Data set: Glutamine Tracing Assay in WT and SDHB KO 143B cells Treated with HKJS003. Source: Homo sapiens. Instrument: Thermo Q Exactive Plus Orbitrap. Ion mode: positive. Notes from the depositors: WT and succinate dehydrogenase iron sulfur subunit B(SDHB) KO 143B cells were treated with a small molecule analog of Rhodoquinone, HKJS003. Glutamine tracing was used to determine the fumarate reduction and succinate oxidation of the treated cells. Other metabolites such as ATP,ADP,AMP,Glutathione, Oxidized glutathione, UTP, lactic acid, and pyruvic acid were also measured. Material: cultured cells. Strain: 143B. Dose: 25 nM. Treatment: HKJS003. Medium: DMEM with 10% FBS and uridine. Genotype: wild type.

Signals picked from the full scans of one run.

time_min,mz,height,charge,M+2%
6.87,182.081,2.3e7,1,1
6.87,136.076,6.3e6,1,-
6.87,165.055,5.5e6,1,-
6.87,170.093,3.7e6,1,-
6.87,234.077,2.5e6,1,6
6.87,123.044,2.3e6,1,-
6.87,226.045,1.4e6,1,-
6.87,139.123,9.2e5,-,-
6.87,189.123,5.7e5,-,-
6.87,118.066,5.0e5,-,-
6.89,120.084,2.1e6,-,-
6.89,91.055,7.1e5,-,-
6.89,83.061,5.3e5,-,-
6.94,146.165,1.4e6,1,-
6.94,75.100,6.9e5,-,-
6.96,104.107,1.8e6,-,-
6.96,86.097,1.2e6,-,-
6.96,114.067,8.8e5,-,-
6.99,88.076,3.8e6,-,-
6.99,90.092,7.7e5,-,-
7.01,74.097,1.4e7,-,-
7.01,104.071,6.0e5,-,-
7.04,128.071,1.5e6,1,-
7.06,139.123,1.0e6,-,-
7.06,164.067,5.1e5,1,-
7.08,74.097,1.3e7,1,-
7.08,158.154,2.1e6,-,-
7.08,123.041,9.8e5,1,-
7.08,128.954,7.7e5,-,-
7.16,100.113,5.6e5,-,-
7.18,74.097,1.2e7,-,-
7.18,104.107,6.7e5,-,-
7.20,162.113,2.6e7,1,-
7.20,139.123,9.6e5,-,-
7.20,72.081,8.6e5,-,-
7.20,173.092,5.5e5,1,-
7.23,74.097,1.4e7,-,-
7.23,113.108,1.8e6,-,-
7.23,160.133,8.7e5,1,-
7.25,146.118,8.1e6,1,-
7.25,144.102,5.0e5,1,-
7.28,175.108,9.9e5,1,-
7.28,188.035,5.8e5,-,-
7.30,166.053,3.0e6,1,5
7.40,139.123,1.1e6,-,-
7.40,269.040,5.0e5,-,-
7.42,247.058,1.5e6,1,-
7.42,168.077,5.3e5,-,-
7.47,131.163,7.6e5,-,-
7.54,154.087,1.1e6,-,-
7.59,713.067,7.6e5,1,85
7.59,711.070,6.1e5,1,-
7.64,212.095,1.3e7,-,-
7.64,282.119,6.7e5,1,-
7.64,214.091,5.9e5,-,-
7.66,158.154,1.9e6,-,-
7.66,72.081,7.1e5,-,-
7.66,289.157,6.9e5,-,-
7.69,205.069,9.0e5,1,-
7.73,247.140,5.5e5,1,-
7.76,88.076,3.8e6,-,-
7.76,113.108,1.9e6,-,-
7.76,90.092,7.2e5,-,-
7.78,164.030,1.6e6,1,-
7.78,263.074,6.4e5,1,-
7.78,110.072,6.2e5,-,-
7.78,260.172,6.1e5,1,-
7.81,102.055,7.3e6,1,-
7.81,74.061,6.8e6,1,-
7.81,139.123,1.1e6,-,-
7.81,111.092,1.1e6,-,-
7.81,104.071,7.2e5,-,-
7.81,142.048,4.7e5,-,-
7.83,406.132,6.0e5,1,-
7.83,132.066,4.9e5,-,-
7.83,194.103,4.8e5,1,-
7.85,120.066,4.2e7,1,1
7.85,234.077,5.1e6,1,5
7.85,121.069,2.0e6,1,-
7.85,158.154,1.8e6,-,-
7.85,213.099,1.2e6,-,-
7.85,250.051,1.0e6,1,10
7.85,203.053,9.2e5,1,-
7.85,251.124,8.8e5,1,-
7.85,380.152,4.7e5,1,-
7.85,214.067,4.6e5,1,16
7.88,110.072,2.2e6,-,-
7.88,335.095,1.5e6,1,-
7.90,113.108,1.9e6,-,-
7.90,146.165,1.6e6,-,-
7.90,157.080,6.6e5,-,-
7.95,280.092,3.4e7,1,1
7.95,104.107,5.0e6,-,-
7.95,296.066,4.8e6,1,8
7.95,491.181,1.0e6,1,-
7.97,74.097,1.7e7,-,-
7.97,221.019,7.2e5,-,-
7.97,86.061,5.5e5,-,-
8.00,132.066,3.8e6,1,-
8.00,336.088,1.1e6,-,-
8.00,397.646,9.0e5,2,-
8.00,269.095,6.9e5,2,-
8.02,537.195,1.6e7,1,4
8.02,526.198,4.8e6,2,-
8.02,258.122,2.1e6,-,-
8.02,553.169,1.2e6,1,-
8.02,665.746,6.2e5,-,-
8.05,132.077,1.8e8,1,-
8.05,90.056,7.4e6,-,-
8.05,133.074,2.4e6,-,-
8.05,794.298,2.2e6,1,-
8.05,654.750,1.6e6,2,-
8.07,362.084,2.6e6,-,-
8.07,284.107,2.3e6,1,-
8.07,91.053,2.1e6,-,-
8.07,184.073,1.7e6,-,-
8.07,262.103,1.6e6,2,-
8.07,259.108,1.4e6,-,-
8.09,258.110,4.0e8,1,1
8.09,515.213,2.4e7,1,4
8.09,104.107,7.7e6,1,-
8.09,126.022,3.3e6,-,-
8.09,389.180,1.9e6,1,-
8.09,132.072,1.2e6,-,-
8.09,361.087,6.1e5,-,-
8.09,132.070,5.6e5,-,-
8.09,230.186,5.1e5,-,-
8.09,662.210,4.6e5,-,-
8.12,147.077,3.0e6,-,-
8.12,135.060,2.9e6,-,-
8.12,129.066,1.8e6,-,-
8.12,114.067,1.4e6,-,-
8.12,75.100,9.0e5,-,-
8.12,125.000,7.7e5,-,-
8.12,446.159,6.8e5,-,-
8.12,283.110,6.2e5,-,-
8.14,86.097,7.3e5,-,-
8.16,89.055,7.2e7,-,-
8.16,107.079,5.8e6,-,-
8.16,316.140,1.2e6,-,-
8.16,405.209,1.1e6,1,-
8.16,348.070,4.6e5,-,-
8.19,153.084,1.5e7,-,-
8.19,135.067,2.6e6,-,-
8.19,138.068,1.7e6,-,-
8.21,170.058,2.8e6,-,-
8.21,90.092,9.8e5,-,-
8.21,167.049,5.7e5,-,-
8.21,154.113,4.6e5,-,-
8.23,126.022,9.5e6,1,4
8.23,110.072,2.4e6,-,-
8.23,154.100,1.1e6,-,-
8.23,154.077,1.1e6,-,-
8.23,171.077,7.6e5,-,-
8.23,88.058,7.1e5,-,-
8.23,307.167,7.0e5,-,-
8.26,136.064,4.6e8,1,1
8.26,89.055,1.2e8,-,-
8.26,177.090,2.8e7,1,1
8.26,153.084,2.2e7,-,-
8.26,135.061,2.1e7,-,-
8.26,130.050,1.5e7,1,-
8.26,147.077,1.5e7,1,2
8.26,153.090,8.1e6,1,13
8.26,88.052,3.5e6,-,-
8.26,84.045,3.3e6,-,-
8.26,176.087,1.2e6,-,-
8.26,83.060,1.0e6,-,-
8.26,137.070,6.4e5,-,-
8.26,87.049,4.7e5,-,-
8.28,154.087,5.2e8,-,-
8.28,107.079,9.7e6,-,-
8.28,156.092,3.5e6,-,-
8.28,152.081,1.7e6,-,-
8.28,82.052,6.6e5,-,-
8.28,148.074,5.6e5,-,-
8.30,136.059,3.4e6,1,-
8.30,107.066,2.1e6,-,-
8.30,110.027,1.2e6,-,-
8.30,130.082,9.1e5,-,-
8.30,136.079,6.4e5,-,-
8.30,89.042,6.1e5,-,-
8.33,664.117,6.7e6,1,6
8.33,136.069,3.2e6,-,-
8.33,136.060,1.8e6,1,-
8.33,134.057,1.7e6,-,-
8.33,89.058,8.5e5,-,-
8.33,154.098,8.2e5,-,-
8.33,136.072,7.8e5,-,-
8.33,136.048,5.3e5,-,-
8.33,329.137,4.9e5,-,-
8.33,136.115,4.6e5,-,-
8.35,146.093,2.4e6,-,-
8.35,123.056,1.7e6,1,-
8.35,72.081,1.2e6,-,-
8.35,154.102,5.0e5,-,-
8.35,137.068,4.6e5,-,-
8.38,74.097,1.6e7,-,-
8.38,110.072,2.8e6,-,-
8.38,132.102,9.2e5,-,-
